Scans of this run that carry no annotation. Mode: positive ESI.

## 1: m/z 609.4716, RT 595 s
111.043/6
193.164/8
226.952/11
257.243/7
321.232/7
341.216/7
405.929/6
430.914/6
477.328/7
510.337/7
607.339/7
607.393/8
607.456/10
609.469/100

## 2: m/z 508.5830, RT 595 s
210.076/8
232.125/9
297.873/8
304.119/9
320.829/8
369.265/8
373.217/9
374.870/10
411.683/9
456.522/7
456.837/9
505.308/8
506.553/8
508.579/100

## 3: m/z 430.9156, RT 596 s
135.054/8
158.962/10
174.090/8
226.951/100
309.155/10
311.290/8
330.272/8
362.735/10
362.929/9
368.336/7
429.158/18
429.245/8
429.307/13
429.336/12

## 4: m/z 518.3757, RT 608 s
249.066/24
251.126/17
337.842/15
361.191/83
362.197/29
383.376/16
417.248/30
451.380/26
473.318/100
474.314/38
482.284/15
503.286/17
515.357/15
518.378/31

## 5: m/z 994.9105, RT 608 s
203.089/9
226.950/16
340.364/8
362.919/17
409.176/10
417.253/8
470.262/8
505.753/9
522.598/100
523.600/24
524.603/8
525.593/8
641.144/8
830.764/9

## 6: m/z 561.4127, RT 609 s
173.157/11
249.106/15
290.221/14
347.214/35
361.238/14
389.260/11
418.305/14
419.309/12
431.319/9
473.328/11
487.332/18
559.372/12
559.463/16
561.410/100

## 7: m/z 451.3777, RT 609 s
107.969/8
112.109/7
240.144/11
255.157/8
298.306/7
309.110/8
383.169/9
413.266/18
413.339/9
418.357/8
431.270/8
449.210/8
449.331/8
451.373/100

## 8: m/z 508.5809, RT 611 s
107.092/8
177.088/6
226.955/9
245.943/6
270.324/7
271.192/8
296.292/6
303.901/7
318.793/6
350.331/6
371.157/6
402.137/6
503.334/8
508.581/100

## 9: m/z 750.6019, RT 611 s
107.084/7
135.939/8
155.081/7
226.963/8
301.137/7
325.146/7
362.926/7
413.266/100
413.834/7
414.269/25
415.273/7
431.278/8
551.463/7
705.413/8

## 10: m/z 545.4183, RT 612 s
206.083/9
217.191/7
226.952/9
231.132/9
235.904/7
248.145/7
270.239/8
287.249/8
464.062/11
496.872/8
507.482/8
518.358/8
543.398/20
545.417/100

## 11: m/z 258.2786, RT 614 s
113.078/45
183.995/42
188.982/32
215.888/34
219.096/40
235.876/36
256.268/35
256.301/34
258.279/100

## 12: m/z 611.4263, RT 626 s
200.953/23
226.952/25
268.863/15
307.153/13
316.954/12
365.175/12
400.988/12
472.909/14
554.360/16
574.349/13
608.447/20
609.401/18
609.447/13
611.423/100

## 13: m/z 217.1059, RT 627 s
150.098/8
178.168/8
188.151/7
215.119/11
217.104/100

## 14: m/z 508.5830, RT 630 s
92.890/5
167.098/6
170.093/7
184.098/6
230.113/6
240.258/6
256.265/6
273.178/7
284.335/6
441.300/9
492.361/5
505.256/6
505.339/8
508.580/100

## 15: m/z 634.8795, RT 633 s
90.987/10
153.053/10
156.985/11
158.967/20
194.008/10
226.951/100
247.208/12
360.899/9
362.923/54
430.909/33
498.903/16
511.250/10
532.371/10
632.514/27

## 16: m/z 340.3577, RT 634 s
135.114/6
156.139/6
184.168/6
201.862/6
242.822/7
271.126/6
280.696/7
318.700/9
321.320/7
321.852/6
338.100/6
338.229/6
338.344/11
340.354/100

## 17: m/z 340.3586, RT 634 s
135.007/3
156.983/3
227.869/4
230.007/3
233.957/3
236.013/3
240.227/4
257.186/3
317.128/4
321.259/3
336.924/3
338.252/3
338.339/8
340.358/100

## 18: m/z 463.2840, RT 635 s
149.022/80
158.964/85
211.993/66
226.957/86
226.981/69
242.279/75
275.178/75
332.816/86
338.152/81
402.304/64
428.228/75
428.722/100
430.909/66
460.275/81

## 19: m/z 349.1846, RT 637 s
132.989/7
273.145/8
280.143/7
281.931/8
347.126/9
347.170/6
349.181/100

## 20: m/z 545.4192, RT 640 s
107.084/6
155.074/6
199.092/5
277.228/7
333.175/6
345.918/6
352.800/6
460.976/6
487.427/6
509.869/6
512.303/5
543.277/5
543.391/13
545.416/100

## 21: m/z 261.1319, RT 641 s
134.940/6
180.939/6
180.990/6
188.051/6
188.986/9
192.932/5
215.882/6
219.102/7
220.820/6
248.126/5
259.069/5
259.125/12
259.289/5
261.130/100

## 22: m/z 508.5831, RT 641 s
50.061/5
158.965/5
177.107/5
233.276/5
256.261/4
262.976/5
306.889/12
439.153/5
441.255/5
441.298/16
442.295/7
506.360/5
506.579/5
508.581/100

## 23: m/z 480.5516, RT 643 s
158.961/4
165.092/3
209.062/3
219.948/2
227.953/2
245.082/2
256.296/4
270.143/3
303.148/2
427.092/3
441.299/19
442.295/9
478.316/3
480.550/100

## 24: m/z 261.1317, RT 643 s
149.066/4
171.067/5
209.140/6
217.086/6
259.083/10
259.115/4
261.131/100

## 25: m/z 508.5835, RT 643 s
149.073/5
158.967/6
177.120/7
184.100/5
215.082/5
226.950/8
314.087/7
351.725/6
439.151/5
441.300/13
442.298/6
505.264/5
506.531/5
508.580/100

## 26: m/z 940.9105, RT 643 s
226.952/24
236.833/10
242.930/8
243.943/11
294.945/11
311.230/8
362.929/9
463.338/8
522.598/100
523.605/37
524.605/15
589.466/8
634.879/9
681.383/9

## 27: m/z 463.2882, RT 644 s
148.059/38
192.873/43
226.949/46
228.928/42
256.886/40
257.917/40
259.133/38
307.156/47
393.215/58
419.228/38
421.983/46
428.232/52
461.181/50
461.298/100

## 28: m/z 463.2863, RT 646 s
184.885/42
226.951/100
228.952/43
239.148/41
252.873/47
276.060/41
276.156/50
393.202/62
393.257/42
414.944/42
419.311/44
428.245/47
446.415/73
461.280/43

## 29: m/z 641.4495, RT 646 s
148.006/14
164.923/13
221.880/17
242.924/14
284.906/15
337.260/14
362.947/15
388.289/18
441.299/15
516.433/15
573.843/15
630.943/19
639.406/100
641.452/59

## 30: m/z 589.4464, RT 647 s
173.075/7
252.874/8
347.216/6
352.909/5
385.185/5
441.287/5
456.837/8
487.340/39
488.340/20
524.839/6
526.322/5
571.433/8
587.559/7
589.445/100

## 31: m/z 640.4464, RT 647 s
137.096/8
226.950/11
265.176/8
283.267/10
284.808/8
348.812/7
447.328/8
472.905/7
556.324/8
564.782/7
597.125/7
604.339/9
638.463/9
640.441/100

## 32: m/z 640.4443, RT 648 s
177.091/5
226.949/10
244.170/5
272.208/6
301.210/5
347.931/5
430.922/8
554.354/5
569.325/6
637.393/9
637.949/5
638.379/5
638.460/6
640.443/100

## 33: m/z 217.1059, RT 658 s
106.059/6
121.158/5
197.020/5
215.093/5
215.123/14
217.105/100

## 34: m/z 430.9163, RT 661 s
149.012/9
158.967/13
159.962/9
167.033/8
183.046/8
226.951/100
294.938/22
362.928/8
362.996/7
371.236/7
391.984/7
394.233/9
415.256/10
429.326/35

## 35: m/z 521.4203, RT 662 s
184.883/1
253.278/1
270.315/2
294.034/1
320.865/2
350.337/2
455.312/2
456.538/1
490.693/2
518.335/1
518.570/3
519.391/2
519.454/2
521.417/100

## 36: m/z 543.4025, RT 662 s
141.077/3
165.138/4
227.950/4
270.974/4
315.191/20
316.193/4
348.128/3
378.170/4
427.861/4
482.409/3
510.336/4
528.479/4
540.841/4
543.397/100

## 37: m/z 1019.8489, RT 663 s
186.061/7
226.951/15
346.785/7
362.931/7
474.907/7
520.743/7
521.415/100
522.420/61
523.425/10
543.400/19
544.394/7
566.885/10
613.390/9
883.332/7

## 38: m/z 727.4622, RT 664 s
184.895/9
265.966/9
280.909/10
292.695/11
315.180/11
320.863/20
337.871/9
446.234/10
456.322/10
485.224/9
583.898/10
660.778/14
686.433/19
727.464/100

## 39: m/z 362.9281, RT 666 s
105.030/9
125.108/9
158.964/27
226.952/100
295.151/7
304.001/9
306.145/8
360.229/7
361.150/10
361.235/8
361.250/14

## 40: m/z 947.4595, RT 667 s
129.993/10
158.969/13
226.950/37
252.879/10
283.990/11
310.282/10
366.180/10
388.853/13
468.798/10
531.439/11
593.291/10
936.548/10
945.485/10
947.456/100

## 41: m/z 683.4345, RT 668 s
139.044/12
226.948/18
243.172/12
351.227/10
362.934/13
429.232/10
467.230/11
572.826/14
606.527/11
618.417/16
618.516/10
679.458/14
681.417/14
683.432/100

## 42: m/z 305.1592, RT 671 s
123.956/6
149.076/5
241.160/7
242.881/5
263.126/6
302.137/5
303.108/10
303.135/4
303.199/5
305.157/100

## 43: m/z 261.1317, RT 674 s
131.160/4
148.938/3
169.051/3
181.001/5
203.009/4
217.069/3
227.093/4
230.156/3
259.012/3
259.073/4
259.109/3
259.147/4
259.280/6
261.132/100

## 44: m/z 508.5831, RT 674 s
226.949/3
256.297/4
261.114/3
270.313/4
271.321/4
306.896/4
371.170/3
441.308/6
469.339/6
471.342/3
492.548/4
506.533/3
506.573/5
508.581/100

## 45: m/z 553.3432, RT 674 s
271.166/4
306.882/5
315.091/5
441.214/6
441.757/4
443.226/5
455.299/4
497.278/100
498.282/24
499.281/9
550.627/12
551.352/28
551.513/8
551.635/5

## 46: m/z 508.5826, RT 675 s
71.930/4
122.097/5
236.987/4
256.298/3
363.793/4
371.770/3
372.169/3
487.318/4
492.551/4
505.308/4
506.321/3
506.533/8
506.586/4
508.579/100

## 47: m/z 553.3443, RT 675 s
264.945/8
342.345/8
352.801/7
441.217/16
489.328/7
497.280/100
498.277/26
499.288/9
539.337/7
550.388/11
550.630/13
551.357/43
551.437/11
551.628/10

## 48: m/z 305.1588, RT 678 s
100.075/5
172.077/7
219.173/5
246.143/6
257.982/5
261.903/5
300.680/5
303.132/10
303.203/6
305.157/100

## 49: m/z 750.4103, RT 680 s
226.951/20
311.083/12
345.243/11
415.891/11
449.909/11
508.587/11
655.330/12
695.341/14
709.384/100
710.388/66
711.381/62
712.377/34
747.843/22
748.849/23

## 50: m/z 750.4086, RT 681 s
158.966/13
226.951/12
362.929/13
505.189/9
693.353/20
694.346/9
709.382/100
710.382/74
711.382/60
712.376/22
713.402/21
714.986/8
747.849/13
748.577/9

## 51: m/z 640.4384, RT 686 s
172.113/63
270.965/54
346.204/57
371.158/55
438.507/56
464.512/60
473.789/54
506.558/67
569.312/100
571.417/54
572.461/62
574.513/90
630.884/55
637.547/59

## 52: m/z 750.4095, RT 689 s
226.947/3
430.913/2
693.348/3
709.380/100
710.382/43
711.379/49
712.382/19
713.387/4

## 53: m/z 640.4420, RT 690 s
226.950/100
298.024/32
311.296/39
323.260/39
379.181/57
505.054/37
508.128/32
570.313/44
570.396/32
574.525/37
575.524/35
637.298/34
637.397/39
638.220/36

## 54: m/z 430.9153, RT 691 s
158.962/12
159.967/6
226.951/100
227.956/10
252.874/7
330.258/5
365.233/4
385.350/5
404.887/6
428.307/5
429.172/5
429.250/13
429.314/11
429.384/5

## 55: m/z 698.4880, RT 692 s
158.965/14
226.951/33
263.125/5
295.159/5
362.927/13
430.913/22
498.897/8
562.523/10
566.897/12
634.875/6
640.858/6
695.564/6
696.678/6
698.487/100

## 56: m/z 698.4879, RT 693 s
158.965/7
226.952/13
311.290/4
312.296/5
361.089/4
362.930/10
430.914/15
498.902/10
558.867/5
566.892/16
694.479/6
696.500/6
696.664/5
698.486/100

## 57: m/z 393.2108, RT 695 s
123.045/10
158.964/7
226.952/11
319.135/7
330.739/6
348.182/7
353.067/8
355.161/7
390.261/8
390.375/8
391.205/5
391.271/8
393.210/100

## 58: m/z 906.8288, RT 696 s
226.950/100
294.936/23
362.929/39
430.911/49
606.285/29
607.281/28
634.873/17
702.873/31
770.848/28
838.827/15
839.492/21
840.481/27
903.562/66
904.568/38

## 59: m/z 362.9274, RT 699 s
90.987/6
129.984/7
158.964/72
197.974/6
205.087/7
226.951/100
227.959/6
228.952/8
293.214/7
322.975/8
360.172/9
360.234/7
361.159/13
361.240/7

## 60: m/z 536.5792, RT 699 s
237.147/5
265.964/11
282.313/7
284.296/5
472.435/6
492.557/5
494.530/7
522.527/11
533.342/6
533.399/7
533.834/6
534.339/6
534.558/9
536.576/100

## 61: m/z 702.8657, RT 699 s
147.131/12
158.963/25
226.950/100
289.100/11
362.929/29
430.913/77
431.914/18
498.898/23
566.895/12
634.391/17
698.985/39
699.482/33
699.998/25
700.496/10

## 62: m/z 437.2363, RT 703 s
183.108/8
184.885/8
193.773/8
214.248/8
226.948/8
249.253/10
301.176/12
320.864/14
360.336/7
371.161/14
388.850/9
406.217/9
435.219/18
437.236/100

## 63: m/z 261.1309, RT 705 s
48.015/3
85.924/4
134.963/5
188.986/4
191.056/4
203.074/3
218.157/3
229.884/4
259.115/15
259.153/5
259.285/4
261.130/100

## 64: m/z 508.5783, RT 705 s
144.131/6
226.954/11
256.262/15
284.292/19
371.152/12
381.320/6
439.147/8
450.178/7
470.360/7
505.339/8
505.542/9
506.302/6
506.547/10
508.572/100

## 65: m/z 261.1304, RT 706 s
66.887/3
117.970/2
120.961/3
122.097/3
196.137/2
219.097/4
259.112/6
259.168/3
259.277/5
261.130/100

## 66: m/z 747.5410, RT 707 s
226.952/7
430.915/2
494.553/3
611.021/3
631.436/3
669.461/3
693.342/7
709.376/100
709.525/3
710.381/36
711.376/39
712.381/3
743.563/3
747.538/8

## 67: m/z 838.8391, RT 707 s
158.963/26
226.950/100
294.926/17
362.927/19
430.911/32
439.930/8
498.898/11
566.896/30
568.962/9
634.875/16
702.858/40
770.358/8
770.851/10
771.493/9

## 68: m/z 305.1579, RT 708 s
52.983/7
182.129/7
197.976/6
204.959/6
212.240/6
232.174/5
297.155/4
302.729/6
303.041/4
303.103/5
303.149/9
303.187/11
305.159/100

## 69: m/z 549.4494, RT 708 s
128.047/7
166.086/6
173.086/6
254.274/8
264.264/9
268.292/5
305.234/6
455.311/5
482.259/8
508.543/14
534.507/7
546.520/5
547.380/5
549.447/100

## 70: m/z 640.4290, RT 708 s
255.235/26
265.962/21
283.268/26
531.430/22
569.304/21
571.429/36
572.432/22
574.516/32
605.912/18
636.694/19
637.701/41
638.459/25
638.626/20
640.420/100

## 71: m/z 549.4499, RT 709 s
186.937/3
261.185/3
264.265/3
282.316/4
287.169/3
336.009/2
347.243/3
465.291/2
503.239/3
508.546/10
517.454/2
534.520/3
547.355/3
549.450/100

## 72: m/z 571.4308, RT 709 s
162.997/6
200.122/6
226.946/7
240.098/7
301.215/9
315.188/23
316.190/7
336.933/10
362.918/5
363.912/6
371.158/8
531.525/5
569.316/34
571.432/100

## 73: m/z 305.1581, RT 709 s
154.062/4
203.098/4
254.176/5
274.836/5
289.173/5
295.844/5
302.765/5
303.056/5
303.115/12
303.152/8
303.192/8
305.158/100

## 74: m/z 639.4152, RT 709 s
108.079/16
254.284/13
315.189/26
520.608/10
569.311/13
570.339/10
571.430/74
574.521/21
575.520/10
622.466/10
636.409/9
637.417/16
637.537/10
639.412/100

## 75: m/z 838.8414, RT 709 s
158.966/18
226.953/100
228.950/14
294.939/14
362.927/29
430.917/15
566.890/25
571.435/37
572.432/13
634.876/18
635.883/16
702.870/28
707.406/21
792.126/13

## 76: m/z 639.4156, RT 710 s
261.117/7
283.268/13
283.316/7
315.187/8
363.936/7
439.329/7
472.915/7
481.703/7
531.431/13
571.428/47
572.431/18
607.918/8
637.515/7
639.410/100

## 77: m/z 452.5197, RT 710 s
184.888/7
187.154/10
257.295/7
315.101/8
346.197/7
352.816/7
365.257/7
380.179/9
385.244/8
393.203/8
395.218/9
406.318/7
413.276/7
452.517/100

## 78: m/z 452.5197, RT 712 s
185.895/9
252.272/12
264.750/9
273.125/10
284.755/14
329.080/9
371.152/10
382.308/12
384.084/12
384.299/9
395.147/11
413.267/9
450.170/11
452.517/100

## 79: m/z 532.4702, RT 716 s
96.045/7
108.119/7
226.955/24
267.889/7
277.197/7
284.296/13
465.231/8
469.796/7
489.829/7
496.324/8
529.318/13
529.365/12
530.530/32
532.469/100

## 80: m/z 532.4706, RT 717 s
111.115/8
165.166/8
177.168/8
226.952/23
261.069/8
318.779/8
456.769/8
463.129/8
482.507/8
529.310/11
529.553/8
530.264/9
530.531/54
532.471/100

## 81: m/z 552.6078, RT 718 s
158.967/16
226.252/14
227.171/14
264.262/15
282.319/39
352.809/17
460.362/15
482.542/15
496.558/14
508.547/100
509.546/19
550.578/22
550.629/56
550.693/26

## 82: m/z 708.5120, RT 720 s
226.949/10
439.207/31
495.268/100
496.271/37
551.330/34
552.338/12
553.336/14
607.392/15
608.398/15
663.454/51
664.458/11
665.454/14
705.477/12
708.512/62

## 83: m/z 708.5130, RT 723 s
383.137/4
439.202/18
440.205/6
495.267/63
496.269/21
497.271/5
551.328/34
552.332/15
607.389/18
608.395/6
663.455/96
664.458/30
665.458/10
708.512/100

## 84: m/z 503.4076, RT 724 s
216.026/3
226.951/4
252.880/3
279.175/3
303.302/4
311.196/3
371.154/3
437.234/4
459.217/4
500.518/7
501.340/9
501.389/3
501.516/5
503.408/100

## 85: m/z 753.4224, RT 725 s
94.065/9
211.059/6
226.954/12
418.892/6
683.431/7
685.437/100
686.442/73
687.439/16
709.385/6
710.271/6
711.383/12
712.377/10
751.461/9
753.422/18

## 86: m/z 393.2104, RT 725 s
81.086/8
149.020/8
158.967/9
180.998/6
188.983/8
226.954/11
325.064/6
350.820/6
379.315/7
391.202/7
393.210/100

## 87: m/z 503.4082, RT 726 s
182.894/2
228.963/1
320.859/1
359.209/1
388.845/2
436.774/1
437.236/3
438.248/1
461.165/2
500.435/1
500.520/3
501.336/3
501.516/2
503.409/100

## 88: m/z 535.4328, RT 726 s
173.131/20
183.117/19
226.945/19
243.213/22
262.252/33
265.969/27
284.296/19
444.377/49
445.383/17
516.472/46
532.547/18
533.323/20
533.364/18
535.438/100

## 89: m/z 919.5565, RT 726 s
226.952/21
257.101/100
258.105/14
261.133/11
430.916/27
459.219/11
536.239/15
561.285/11
589.280/20
591.259/20
675.318/19
676.324/21
917.586/33
919.565/26

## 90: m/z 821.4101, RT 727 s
156.140/21
158.968/21
161.108/10
226.952/30
227.139/10
318.255/13
369.202/12
662.390/10
685.439/100
685.661/12
686.441/26
687.440/12
702.882/17
817.658/11

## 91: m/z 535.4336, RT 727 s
159.118/11
171.115/19
209.130/13
265.962/15
279.208/10
284.295/11
359.273/10
444.375/50
445.381/10
516.473/10
532.357/9
532.545/11
532.862/10
535.433/100

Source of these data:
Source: Cyanobacteria
Instrument: maXis
Preparation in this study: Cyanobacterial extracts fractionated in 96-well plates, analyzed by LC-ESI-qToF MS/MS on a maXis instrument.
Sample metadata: method: LC-ESI-qToF MS/MS, maXis
Title: Cyanobacteria
